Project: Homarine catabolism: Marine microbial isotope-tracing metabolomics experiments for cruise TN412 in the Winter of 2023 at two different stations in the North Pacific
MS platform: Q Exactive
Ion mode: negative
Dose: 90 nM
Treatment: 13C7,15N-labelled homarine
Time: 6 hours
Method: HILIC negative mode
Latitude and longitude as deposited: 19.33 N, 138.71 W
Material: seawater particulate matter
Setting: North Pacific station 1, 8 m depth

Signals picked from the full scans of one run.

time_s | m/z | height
411 | 189.078 | 2.7e5
411 | 134.071 | 2.2e5
411 | 160.062 | 1.4e5
411 | 143.035 | 7.8e4
411 | 73.016 | 6.9e4
411 | 241.084 | 6.6e4
411 | 149.054 | 5.9e4
411 | 164.057 | 5.7e4
411 | 178.073 | 5.3e4
411 | 92.026 | 4.9e4
411 | 215.105 | 4.7e4
411 | 203.057 | 4.2e4
414 | 146.046 | 7.4e4
414 | 131.043 | 6.6e4
414 | 154.061 | 6.1e4
414 | 192.089 | 5.7e4
414 | 170.072 | 5.1e4
414 | 199.081 | 4.6e4
414 | 170.047 | 4.5e4
414 | 195.067 | 4.5e4
414 | 101.023 | 4.4e4
414 | 93.018 | 4.1e4
415 | 210.078 | 1.6e5
415 | 184.062 | 1.3e5
415 | 156.056 | 1.3e5
415 | 61.027 | 8.3e4
415 | 230.105 | 8.2e4
415 | 201.089 | 7.3e4
415 | 125.071 | 5.9e4
415 | 224.094 | 5.5e4
415 | 132.039 | 5.2e4
415 | 108.044 | 4.6e4
416 | 161.046 | 1.8e5
417 | 213.089 | 1.4e5
417 | 63.999 | 9.4e4
417 | 108.032 | 5.7e4
418 | 199.062 | 6.7e4
418 | 257.116 | 5.3e4
419 | 144.056 | 3.0e5
419 | 119.024 | 1.6e5
419 | 201.078 | 1.2e5
419 | 227.105 | 7.7e4
419 | 215.094 | 5.2e4
419 | 92.013 | 4.3e4
419 | 89.013 | 2.2e5
419 | 165.077 | 1.4e5
419 | 148.062 | 1.1e5
419 | 239.105 | 9.1e4
419 | 142.040 | 9.1e4
419 | 122.054 | 6.1e4
419 | 137.054 | 5.2e4
419 | 187.098 | 4.9e4
419 | 172.051 | 4.4e4
420 | 132.039 | 5.5e4
420 | 197.083 | 4.9e4
420 | 182.047 | 4.8e4
420 | 103.029 | 4.5e4
421 | 112.039 | 6.3e4
421 | 164.065 | 6.0e4
421 | 223.073 | 4.5e4
422 | 90.009 | 3.7e5
422 | 169.051 | 9.3e4
422 | 147.030 | 7.6e4
422 | 242.105 | 5.8e4
422 | 229.084 | 5.6e4
422 | 269.116 | 5.0e4
422 | 134.054 | 4.7e4
423 | 135.055 | 1.7e5
423 | 133.040 | 1.7e5
423 | 158.072 | 1.2e5
423 | 204.089 | 1.1e5
423 | 189.089 | 5.9e4
424 | 214.082 | 1.6e5
424 | 146.035 | 1.5e5
424 | 117.045 | 9.6e4
424 | 139.062 | 6.3e4
424 | 151.070 | 5.5e4
424 | 152.082 | 5.5e4
424 | 215.069 | 4.5e4
425 | 213.074 | 1.6e5
425 | 148.112 | 5.0e4
428 | 114.935 | 5.2e4
428 | 148.070 | 5.0e4
429 | 116.024 | 2.7e5
429 | 172.062 | 2.6e5
429 | 121.040 | 2.4e5
429 | 119.060 | 1.9e5
429 | 190.073 | 1.6e5
429 | 191.093 | 1.5e5
429 | 98.035 | 1.3e5
429 | 113.035 | 1.0e5
429 | 120.019 | 1.0e5
429 | 228.089 | 9.5e4
429 | 139.050 | 7.4e4
429 | 76.003 | 6.0e4
429 | 146.046 | 5.6e4
429 | 252.100 | 5.0e4
429 | 189.089 | 4.5e4
430 | 76.987 | 3.4e5
430 | 177.078 | 3.1e5
430 | 97.040 | 2.9e5
430 | 187.062 | 2.2e5
430 | 125.035 | 1.9e5
430 | 137.046 | 1.3e5
430 | 104.024 | 1.2e5
430 | 243.100 | 1.1e5
430 | 112.051 | 7.4e4
430 | 200.057 | 7.1e4
430 | 218.105 | 7.0e4
430 | 255.100 | 7.0e4
430 | 151.050 | 6.6e4
430 | 132.039 | 5.1e4
430 | 132.019 | 5.1e4
430 | 100.003 | 4.8e4
430 | 215.093 | 4.2e4
430 | 188.093 | 1.0e5
430 | 146.024 | 4.4e4
430 | 171.138 | 4.4e4
431 | 284.268 | 6.6e4
431 | 80.916 | 5.8e4
431 | 160.070 | 5.2e4
431 | 218.068 | 4.2e4
432 | 79.956 | 8.3e4
432 | 87.008 | 6.2e4
433 | 61.027 | 8.6e4
433 | 135.019 | 4.7e4
433 | 178.073 | 4.7e4
435 | 206.046 | 7.7e4
435 | 135.038 | 4.8e4
439 | 61.027 | 8.5e4
439 | 246.930 | 6.0e4
440 | 169.098 | 1.5e5
442 | 128.034 | 5.7e4
442 | 164.046 | 1.4e5
442 | 172.070 | 7.8e4
442 | 85.040 | 7.4e4
442 | 99.055 | 6.2e4
442 | 187.098 | 4.4e4
444 | 61.017 | 2.4e5
444 | 96.959 | 7.1e4
444 | 126.030 | 6.7e4
444 | 162.959 | 5.7e4
444 | 123.038 | 4.2e4
446 | 83.043 | 5.8e4
446 | 80.011 | 5.0e4
446 | 64.018 | 4.4e4
447 | 146.071 | 2.9e5
447 | 98.024 | 2.0e5
447 | 174.067 | 1.4e5
447 | 203.093 | 1.1e5
447 | 151.062 | 9.9e4
447 | 131.060 | 6.9e4
447 | 180.077 | 5.4e4
447 | 157.011 | 4.5e4
448 | 134.059 | 5.4e4
448 | 176.093 | 4.3e4
450 | 115.029 | 9.5e4
450 | 207.088 | 6.6e4
450 | 135.970 | 6.3e4
451 | 185.046 | 4.3e4
452 | 224.094 | 5.8e4
452 | 158.054 | 5.5e4
452 | 179.093 | 4.5e4
452 | 182.047 | 4.4e4
453 | 61.027 | 8.1e4
453 | 115.050 | 6.0e4
453 | 141.066 | 5.8e4
453 | 134.054 | 5.1e4
453 | 96.044 | 4.9e4
453 | 212.017 | 4.8e4
453 | 189.089 | 4.7e4
453 | 138.066 | 3.2e5
453 | 93.008 | 2.5e5
453 | 198.078 | 2.3e5
453 | 216.089 | 1.7e5
453 | 225.089 | 1.4e5
453 | 193.073 | 9.5e4
453 | 191.057 | 8.4e4
453 | 237.089 | 7.8e4
453 | 242.104 | 6.9e4
453 | 178.073 | 6.4e4
453 | 119.035 | 6.3e4
453 | 229.084 | 5.9e4
453 | 162.030 | 5.4e4
453 | 160.070 | 5.2e4
453 | 119.043 | 4.6e4
453 | 269.116 | 4.5e4
453 | 115.014 | 4.4e4
453 | 168.077 | 4.3e4
454 | 179.057 | 8.8e4
454 | 150.030 | 8.4e4
454 | 140.985 | 6.9e4
454 | 135.019 | 4.8e4
455 | 188.057 | 9.7e4
455 | 73.016 | 6.2e4
455 | 107.060 | 5.3e4
455 | 197.083 | 5.2e4
455 | 187.098 | 4.9e4
455 | 96.019 | 4.3e4
456 | 147.056 | 6.4e4
456 | 117.091 | 5.7e4
456 | 158.035 | 5.5e4
456 | 239.140 | 4.9e4
457 | 202.073 | 1.8e5
457 | 108.039 | 1.2e5
457 | 176.082 | 1.0e5
457 | 205.073 | 6.9e4
457 | 199.062 | 6.6e4
457 | 151.070 | 6.2e4
458 | 133.059 | 1.2e5
458 | 154.061 | 5.7e4
458 | 337.906 | 4.8e4
460 | 148.112 | 4.9e4
460 | 100.003 | 4.8e4
461 | 130.086 | 1.4e5
461 | 61.036 | 7.6e4
462 | 65.997 | 3.7e5
462 | 76.987 | 3.5e5
462 | 108.019 | 3.3e5
462 | 121.040 | 2.7e5
462 | 99.019 | 2.1e5
462 | 114.019 | 1.7e5
462 | 84.019 | 1.6e5
462 | 152.046 | 1.5e5
462 | 94.040 | 1.2e5
462 | 123.019 | 1.1e5
462 | 61.017 | 1.1e5
462 | 96.008 | 1.0e5
462 | 138.030 | 1.0e5
462 | 94.003 | 9.6e4
462 | 84.027 | 8.3e4
462 | 146.054 | 8.3e4
462 | 164.057 | 7.8e4
462 | 110.024 | 7.1e4
462 | 137.071 | 6.7e4
462 | 72.992 | 5.8e4
462 | 192.089 | 5.6e4
462 | 103.029 | 5.5e4
462 | 220.084 | 5.1e4
462 | 134.054 | 4.8e4
462 | 215.068 | 4.7e4
462 | 170.072 | 4.7e4
462 | 257.115 | 4.5e4
462 | 215.010 | 4.3e4
464 | 80.011 | 5.3e4
464 | 61.115 | 1.3e5
464 | 80.916 | 4.7e4
464 | 283.638 | 4.6e4
466 | 125.035 | 1.3e5
466 | 180.957 | 1.1e5
466 | 146.024 | 4.7e4
468 | 168.049 | 1.0e5
471 | 102.055 | 1.0e5
472 | 104.024 | 1.2e5
472 | 148.112 | 5.2e4
472 | 162.030 | 4.8e4
472 | 226.109 | 4.4e4
473 | 146.046 | 7.3e4
473 | 151.050 | 6.2e4
473 | 129.045 | 4.5e4
476 | 134.059 | 5.4e4
476 | 224.094 | 4.9e4
476 | 134.054 | 4.5e4
476 | 108.032 | 4.3e4
476 | 96.019 | 4.2e4
476 | 180.077 | 6.1e4
476 | 207.088 | 4.1e4
478 | 252.100 | 5.0e4
479 | 142.040 | 8.9e4
479 | 87.008 | 6.7e4
479 | 187.073 | 6.1e4
479 | 251.105 | 5.8e4
479 | 241.084 | 5.7e4
479 | 139.062 | 5.5e4
479 | 108.044 | 4.2e4
480 | 242.105 | 5.3e4
480 | 151.070 | 4.8e4
481 | 61.037 | 4.4e4
482 | 61.001 | 2.7e5
482 | 138.019 | 6.3e4
483 | 61.018 | 9.2e4
483 | 146.024 | 4.2e4
485 | 116.071 | 9.5e4
485 | 205.073 | 6.0e4
486 | 178.072 | 1.0e5
486 | 165.041 | 4.6e4
487 | 213.074 | 1.6e5
488 | 130.086 | 8.8e4
488 | 116.034 | 4.5e4
489 | 80.964 | 4.6e5
490 | 80.011 | 5.2e4
491 | 141.066 | 4.6e4
492 | 224.094 | 4.3e4
493 | 237.089 | 7.6e4
493 | 255.100 | 7.0e4
493 | 176.046 | 6.6e4
493 | 147.055 | 6.0e4
493 | 99.055 | 5.2e4
493 | 134.059 | 5.0e4
493 | 197.083 | 4.3e4
495 | 61.002 | 9.6e4
495 | 61.017 | 7.1e4
495 | 154.947 | 4.7e4
497 | 122.966 | 5.7e4
497 | 213.074 | 1.8e5
497 | 284.268 | 6.8e4
497 | 146.965 | 4.1e4
498 | 140.046 | 1.2e5
498 | 117.020 | 8.8e4
498 | 176.057 | 8.2e4
498 | 132.019 | 7.7e4
498 | 155.035 | 6.8e4
498 | 218.105 | 5.4e4
498 | 119.048 | 5.2e4
498 | 182.047 | 5.1e4
498 | 189.089 | 4.5e4
500 | 61.027 | 7.4e4
500 | 115.050 | 4.9e4
501 | 148.112 | 5.0e4
503 | 151.051 | 5.1e4
503 | 150.016 | 5.1e4
503 | 146.046 | 4.2e4
504 | 168.015 | 6.3e4
504 | 114.935 | 5.0e4
504 | 102.988 | 4.2e4
505 | 76.987 | 2.2e5
505 | 93.008 | 2.2e5
505 | 89.013 | 2.0e5
505 | 69.008 | 1.8e5
505 | 174.078 | 1.4e5
505 | 159.029 | 1.3e5
505 | 139.050 | 1.0e5
505 | 178.062 | 9.2e4
505 | 158.035 | 6.3e4
505 | 180.077 | 5.1e4
505 | 149.054 | 4.6e4
505 | 139.062 | 4.4e4
506 | 107.043 | 4.7e5
506 | 149.046 | 2.4e5
506 | 134.071 | 2.3e5
506 | 162.041 | 2.1e5
506 | 135.067 | 1.6e5
506 | 107.037 | 1.0e5
506 | 61.005 | 5.9e4
506 | 131.043 | 5.0e4
506 | 207.088 | 4.7e4
506 | 182.047 | 4.1e4
507 | 201.089 | 5.4e4
507 | 160.070 | 5.3e4
507 | 134.048 | 4.3e4
508 | 93.028 | 4.1e4
513 | 61.017 | 9.2e4
513 | 198.956 | 5.7e4
514 | 109.005 | 5.7e4
514 | 76.003 | 4.3e4
515 | 139.016 | 2.3e5
516 | 61.017 | 2.0e5
516 | 135.055 | 1.3e5
516 | 166.062 | 9.4e4
516 | 147.055 | 5.0e4
517 | 87.044 | 2.5e5
517 | 126.986 | 4.5e4
518 | 61.001 | 2.2e5
518 | 115.075 | 1.4e5
518 | 215.094 | 4.5e4
519 | 200.057 | 7.3e4
519 | 79.956 | 6.3e4
519 | 172.070 | 6.3e4
519 | 227.105 | 5.9e4
519 | 199.062 | 5.6e4
520 | 82.960 | 4.4e4
521 | 133.040 | 1.4e5
521 | 149.082 | 5.0e4
521 | 125.071 | 4.8e4
522 | 268.071 | 7.2e4
522 | 139.062 | 4.2e4
524 | 76.990 | 1.4e5
524 | 116.034 | 4.8e4
526 | 242.105 | 6.4e4
526 | 143.035 | 6.0e4
526 | 121.059 | 5.1e4
526 | 115.003 | 4.9e4
526 | 134.059 | 4.8e4
526 | 164.057 | 4.5e4
526 | 170.047 | 4.5e4
526 | 137.054 | 4.2e4
527 | 122.035 | 3.8e5
527 | 152.046 | 1.1e5
527 | 180.052 | 1.1e5
527 | 230.105 | 6.7e4
527 | 169.051 | 6.1e4
527 | 149.054 | 5.4e4
527 | 112.039 | 5.1e4
527 | 229.084 | 4.8e4
527 | 78.918 | 4.3e4
527 | 178.073 | 4.2e4
528 | 142.040 | 9.1e4
528 | 146.045 | 7.2e4
528 | 66.017 | 5.8e4
528 | 124.059 | 5.4e4
